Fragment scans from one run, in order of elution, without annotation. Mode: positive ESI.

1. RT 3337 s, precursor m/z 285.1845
over 20%: 285.184, 215.106 | 5 to 20%: 229.122, 267.174, 216.109 | up to 5%: 173.059, 257.189, 243.138, 187.075, 205.122, 225.127, 197.096, 147.080, 243.174, 187.111

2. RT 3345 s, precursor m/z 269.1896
over 20%: 269.189, 199.111 | 5 to 20%: 213.127, 227.143, 157.064 | up to 5%: 200.115, 171.080, 213.163, 199.148, 255.174, 215.143, 185.096, 241.158, 95.086, 159.117, 228.232, 173.132, 83.086, 227.179, 214.132, 145.101, 109.101

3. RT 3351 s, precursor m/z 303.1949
over 20%: 215.106, 285.184 | 5 to 20%: 216.109, 229.122, 286.188 | up to 5%: 91.055, 212.237, 173.059, 205.122, 243.138, 257.189

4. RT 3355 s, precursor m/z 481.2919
over 20%: 481.292, 355.223 | 5 to 20%: 356.226 | up to 5%: 69.070, 417.278, 81.070, 95.086, 83.086

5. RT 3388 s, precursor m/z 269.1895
over 20%: 269.189, 199.111 | 5 to 20%: 213.127, 157.064, 227.142, 200.115 | up to 5%: 171.080, 215.143, 185.096, 241.158, 83.086, 228.149, 214.131, 145.065, 189.127, 199.147, 228.232, 109.101

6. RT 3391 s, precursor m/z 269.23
over 20%: 199.111, 213.127, 157.064, 227.143 | 5 to 20%: 200.115, 171.080, 215.143, 241.158, 185.096 | up to 5%: 83.086, 214.134, 145.064, 228.232, 199.147, 109.101, 228.148, 213.163

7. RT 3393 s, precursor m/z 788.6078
over 20%: 184.073, 59.050 | 5 to 20%: 185.076, 86.097 | up to 5%: 186.077

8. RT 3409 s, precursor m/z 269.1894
over 20%: 269.189, 199.111 | 5 to 20%: 213.127, 227.142, 157.064 | up to 5%: 200.115, 171.080, 215.143, 241.158, 185.096, 83.086, 228.149, 109.101, 228.232, 214.131, 199.147, 159.116, 145.065

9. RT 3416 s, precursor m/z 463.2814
over 20%: 463.280, 355.223 | 5 to 20%: 356.227 | up to 5%: 69.070, 95.086, 81.070, 421.327

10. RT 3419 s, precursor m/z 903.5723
over 20%: 463.281 | 5 to 20%: 464.285, 355.223

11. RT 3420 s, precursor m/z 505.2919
over 20%: 463.281, 464.285, 355.223 | 5 to 20%: 465.290, 356.226

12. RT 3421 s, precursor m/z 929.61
over 20%: 463.282 | 5 to 20%: 464.285, 355.223, 489.318

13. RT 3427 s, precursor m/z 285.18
over 20%: 285.184, 215.106, 267.174, 197.096 | 5 to 20%: 257.189, 229.122, 267.210, 225.127, 205.122, 216.110, 268.177, 199.111, 243.137, 211.111, 241.158, 187.111, 213.127, 239.179 | up to 5%: 81.070, 171.080, 254.166, 243.174

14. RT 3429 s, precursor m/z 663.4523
over 20%: 495.265, 439.203, 496.269 | 5 to 20%: 551.327, 383.140, 440.207, 269.189, 81.070 | up to 5%: 95.086, 270.193

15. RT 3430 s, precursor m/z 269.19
over 20%: 269.189, 199.111 | 5 to 20%: 213.127, 157.065, 227.143, 171.080 | up to 5%: 200.115, 215.143, 241.158, 185.096, 83.086, 214.131, 199.147, 228.150, 145.064

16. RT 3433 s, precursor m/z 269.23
over 20%: 199.111, 213.127, 227.142, 157.064 | 5 to 20%: 200.115, 171.080, 215.143, 241.158, 185.096 | up to 5%: 145.064, 83.086, 214.132, 228.150, 189.127, 213.163

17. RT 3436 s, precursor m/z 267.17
over 20%: 267.174, 197.096, 249.163, 197.132 | 5 to 20%: 253.158, 211.111, 198.099, 225.127 | up to 5%: 211.147, 250.167, 207.117, 95.086, 98.984, 83.086, 239.179, 81.070, 183.116, 198.136

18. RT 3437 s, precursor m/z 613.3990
over 20%: 269.189 | 5 to 20%: 377.319, 270.193, 267.174, 285.184, 199.111, 378.322 | up to 5%: 81.070, 69.070, 95.086, 215.106, 159.116

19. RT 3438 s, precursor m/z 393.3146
over 20%: 268.182, 393.314, 69.070, 269.185 | 5 to 20%: 375.303, 267.174, 83.086, 249.163, 251.179, 109.101 | up to 5%: 211.147, 376.307, 199.111, 95.086, 215.143, 253.158, 250.170, 227.142, 57.071, 81.070, 123.117, 173.096

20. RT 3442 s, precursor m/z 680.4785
over 20%: 495.265, 551.327, 496.268, 439.203 | 5 to 20%: 552.330, 269.189 | up to 5%: 607.390, 70.066, 69.070, 440.207

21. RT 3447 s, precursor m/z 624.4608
over 20%: 267.174 | 5 to 20%: 70.066, 268.177, 197.096, 97.101, 83.086 | up to 5%: 69.071, 269.189, 81.070

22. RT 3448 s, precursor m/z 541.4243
over 20%: 215.106, 285.184 | 5 to 20%: 216.110, 205.122, 229.122 | up to 5%: 173.059, 267.174, 286.188, 257.189

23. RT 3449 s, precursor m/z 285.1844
over 20%: 215.106, 285.184, 267.174, 197.096 | 5 to 20%: 229.122, 216.110, 257.189, 205.122, 211.111, 225.127, 243.138, 173.060, 241.158, 217.122, 268.177 | up to 5%: 187.112, 95.086, 199.112, 171.080, 243.174, 201.091, 239.179

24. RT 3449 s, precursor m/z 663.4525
over 20%: 495.265, 439.203, 496.268 | 5 to 20%: 551.327, 440.206, 383.140 | up to 5%: 552.330

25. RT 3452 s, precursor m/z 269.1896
over 20%: 269.189, 199.111 | 5 to 20%: 213.127, 227.143, 157.065 | up to 5%: 200.115, 171.080, 215.143, 241.158, 185.096, 83.086, 145.065, 214.131, 189.127, 228.148, 251.180

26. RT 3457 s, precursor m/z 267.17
over 20%: 267.174, 253.158 | 5 to 20%: 197.096, 197.132, 225.127, 249.163, 211.111 | up to 5%: 239.142, 226.135, 238.135, 252.150, 211.148, 198.099, 199.112, 183.117, 183.080, 95.086, 98.984, 239.179, 223.112, 212.120, 237.127

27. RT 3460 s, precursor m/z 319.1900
over 20%: 268.181, 253.158 | 5 to 20%: 269.185, 215.106, 254.161, 284.176 | up to 5%: 269.153, 98.060

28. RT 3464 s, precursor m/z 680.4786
over 20%: 495.265, 551.327, 496.268, 439.203 | 5 to 20%: 552.330 | up to 5%: 440.206, 607.389

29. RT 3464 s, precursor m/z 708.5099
over 20%: 495.265, 551.327, 496.269 | 5 to 20%: 439.203, 552.330, 607.389 | up to 5%: 104.107, 440.206, 269.190, 95.086

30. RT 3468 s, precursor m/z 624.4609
over 20%: 267.174 | 5 to 20%: 70.066, 268.177, 197.096, 83.086, 97.101 | up to 5%: 69.071, 269.189

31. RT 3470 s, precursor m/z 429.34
over 20%: 69.070, 83.086, 81.070, 95.086, 107.086, 93.070, 411.325 | 5 to 20%: 109.101, 145.101, 121.101, 133.101, 269.189, 57.071, 67.055, 161.132, 147.117, 393.315, 135.117, 123.117, 410.313, 149.132, 159.117

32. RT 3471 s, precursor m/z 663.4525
over 20%: 495.265, 439.203, 496.268 | 5 to 20%: 551.327, 383.140, 440.206 | up to 5%: 552.330

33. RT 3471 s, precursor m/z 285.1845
over 20%: 215.106, 285.184, 267.174, 229.122 | 5 to 20%: 257.189, 216.109, 95.086, 225.127, 205.122, 197.096, 243.137, 173.059, 268.177, 199.111, 187.075 | up to 5%: 217.122, 243.174, 239.179, 211.111, 81.070, 187.111, 201.091

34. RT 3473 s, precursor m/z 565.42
over 20%: 215.106, 285.184 | 5 to 20%: 120.995, 229.122, 216.109, 227.175, 205.122, 199.180 | up to 5%: 269.189, 173.059, 95.086, 86.097, 267.174, 102.985, 243.137, 286.188

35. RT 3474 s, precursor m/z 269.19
over 20%: 269.189, 199.111 | 5 to 20%: 213.127, 227.142, 157.064 | up to 5%: 200.115, 171.080, 215.143, 253.158, 185.096, 241.158, 214.131, 254.162, 228.148, 145.064, 83.086, 187.111, 189.127

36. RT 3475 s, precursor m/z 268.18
over 20%: 199.111, 213.127, 227.142, 253.158, 157.064 | 5 to 20%: 171.080, 268.181, 215.143, 185.096, 241.158 | up to 5%: 254.162, 214.135, 187.111, 228.150, 145.064, 83.086, 189.127

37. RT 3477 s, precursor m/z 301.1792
over 20%: 268.181, 253.158, 283.059, 215.106 | 5 to 20%: 269.185, 254.161, 283.168, 269.044, 242.166, 69.070, 81.070, 239.142, 284.176, 95.086, 284.063, 301.179 | up to 5%: 241.158, 283.205, 213.090, 269.153, 199.111, 227.143

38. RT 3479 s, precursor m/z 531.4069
over 20%: 105.001 | 5 to 20%: 73.029, 71.086, 57.071, 69.070, 85.102, 77.006, 97.101 | up to 5%: 83.086

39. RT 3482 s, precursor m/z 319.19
over 20%: 268.181, 253.158 | 5 to 20%: 269.185, 215.106, 284.176, 254.161

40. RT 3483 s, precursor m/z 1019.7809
over 20%: 495.265, 551.327, 496.268 | 5 to 20%: 439.203, 552.330, 607.389 | up to 5%: 440.205

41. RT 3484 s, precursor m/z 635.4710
over 20%: 309.278 | 5 to 20%: 70.066, 310.281, 151.075, 89.060, 81.070, 69.070 | up to 5%: 95.086, 97.101, 83.086, 133.086, 269.189, 267.174

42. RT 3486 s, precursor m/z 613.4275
over 20%: 269.189, 613.427 | 5 to 20%: 270.193, 267.174, 285.184, 199.111, 215.106 | up to 5%: 81.070, 95.086

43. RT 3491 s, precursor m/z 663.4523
over 20%: 495.265, 439.203 | 5 to 20%: 496.269, 551.326, 440.206, 383.140

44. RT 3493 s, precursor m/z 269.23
over 20%: 199.111, 213.127, 227.142 | 5 to 20%: 157.064, 171.080, 253.158, 200.115, 215.142, 254.161, 214.131, 241.158, 185.096 | up to 5%: 213.163, 109.101, 199.148, 83.086, 228.147, 145.064, 187.111

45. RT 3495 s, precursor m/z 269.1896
over 20%: 269.189, 199.111 | 5 to 20%: 213.127, 227.142, 157.064 | up to 5%: 171.080, 253.158, 200.114, 215.143, 185.096, 254.161, 241.158, 199.147, 214.131, 213.163, 83.086, 109.101, 228.146, 145.064, 123.117, 228.232

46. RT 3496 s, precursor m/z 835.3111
over 20%: 418.160, 184.073 | 5 to 20%: 419.164, 69.070, 83.086, 97.102 | up to 5%: 195.961, 111.117

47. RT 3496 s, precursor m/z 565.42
over 20%: 215.106, 309.278, 310.281 | 5 to 20%: 285.184, 216.109, 229.122, 205.122, 120.995 | up to 5%: 173.059, 267.174, 89.060, 227.175, 102.985

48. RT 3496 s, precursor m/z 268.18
over 20%: 199.111, 253.158, 213.127, 227.142, 157.064 | 5 to 20%: 268.181, 171.080, 215.143, 241.158, 254.162, 185.096, 213.163, 109.101 | up to 5%: 199.148, 214.135, 95.086, 83.086, 197.132, 228.232, 189.127, 228.150, 226.135

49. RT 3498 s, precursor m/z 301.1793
over 20%: 268.181, 253.158, 215.106, 283.059, 269.185 | 5 to 20%: 269.044, 283.169, 254.161, 284.175, 239.142 | up to 5%: 269.153, 216.109, 241.158, 227.106, 284.063, 183.080, 95.086, 255.174, 283.205, 199.111, 267.174

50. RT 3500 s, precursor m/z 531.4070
over 20%: 105.001 | 5 to 20%: 73.029, 57.071, 71.086, 85.102, 69.070, 77.006 | up to 5%: 97.101, 58.996, 83.086

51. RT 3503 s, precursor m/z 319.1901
over 20%: 268.181, 253.158 | 5 to 20%: 269.185, 215.106, 284.176, 254.161 | up to 5%: 269.153

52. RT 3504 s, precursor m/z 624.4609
over 20%: 267.174, 70.066 | 5 to 20%: 268.177, 197.096, 97.101, 269.189, 83.086, 69.070 | up to 5%: 111.117, 81.070, 95.086, 109.101, 59.061

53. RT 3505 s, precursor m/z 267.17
over 20%: 253.158, 267.174 | 5 to 20%: 197.132, 197.096, 211.111, 239.143, 225.127, 226.135 | up to 5%: 211.148

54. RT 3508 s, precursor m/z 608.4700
over 20%: 269.189, 309.278, 243.174 | 5 to 20%: 270.193, 199.111, 83.086, 310.281, 69.071, 95.086, 70.066, 306.278, 97.102, 81.070, 240.232, 324.288, 109.102, 173.095, 285.185, 215.106, 89.060, 267.174 | up to 5%: 229.158

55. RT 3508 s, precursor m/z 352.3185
over 20%: 102.092, 84.081, 352.320 | 5 to 20%: 83.086 | up to 5%: 97.101, 103.095, 69.070

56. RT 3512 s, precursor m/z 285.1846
over 20%: 215.106, 285.184, 267.174 | 5 to 20%: 229.122, 216.109, 205.122, 225.127, 257.189, 197.096, 173.059 | up to 5%: 95.086, 268.177, 243.138, 199.111, 187.075, 267.210, 187.112, 201.090

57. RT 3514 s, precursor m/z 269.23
over 20%: 199.111, 213.127, 157.064, 227.142 | 5 to 20%: 253.158, 200.115, 171.080, 215.143, 185.096, 213.163, 241.158, 254.162 | up to 5%: 199.148, 109.101, 83.086, 214.134, 107.086, 228.148, 145.064

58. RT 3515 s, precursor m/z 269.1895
over 20%: 269.189, 199.111 | 5 to 20%: 213.127, 227.142, 157.064, 171.080 | up to 5%: 200.114, 253.158, 215.143, 241.158, 185.096, 213.163, 199.148, 83.086, 214.134, 254.162, 145.064, 228.149, 109.101, 189.127

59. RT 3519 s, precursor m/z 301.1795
over 20%: 268.181, 253.158, 269.044, 283.059, 215.106, 269.185, 283.169 | 5 to 20%: 254.161, 274.252, 69.070, 95.086, 239.143, 284.175, 269.153, 301.179, 270.047 | up to 5%: 241.158, 267.174, 284.063, 81.070, 241.122, 227.142

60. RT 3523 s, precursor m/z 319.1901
over 20%: 268.181, 253.158 | 5 to 20%: 269.185, 215.106, 116.071, 254.161, 284.176 | up to 5%: 269.154

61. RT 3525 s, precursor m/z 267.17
over 20%: 267.174, 253.158 | 5 to 20%: 197.096, 197.132, 225.127, 211.111 | up to 5%: 226.135, 239.143, 98.984, 249.163, 252.150, 211.148, 199.111, 95.086, 225.163, 183.116, 238.135, 212.119, 198.099, 183.080, 223.111, 169.101

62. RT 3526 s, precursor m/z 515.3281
over 20%: 403.203, 347.139, 404.206 | 5 to 20%: 291.077, 459.266, 348.143 | up to 5%: 74.097, 197.036

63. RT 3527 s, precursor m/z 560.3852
over 20%: 403.203, 459.265, 269.189, 404.206 | 5 to 20%: 347.140, 460.269, 270.193 | up to 5%: 515.327, 103.039

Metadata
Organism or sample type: Aspergillus wentii
MS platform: Q Exactive
Study: FAC-MS A terreus
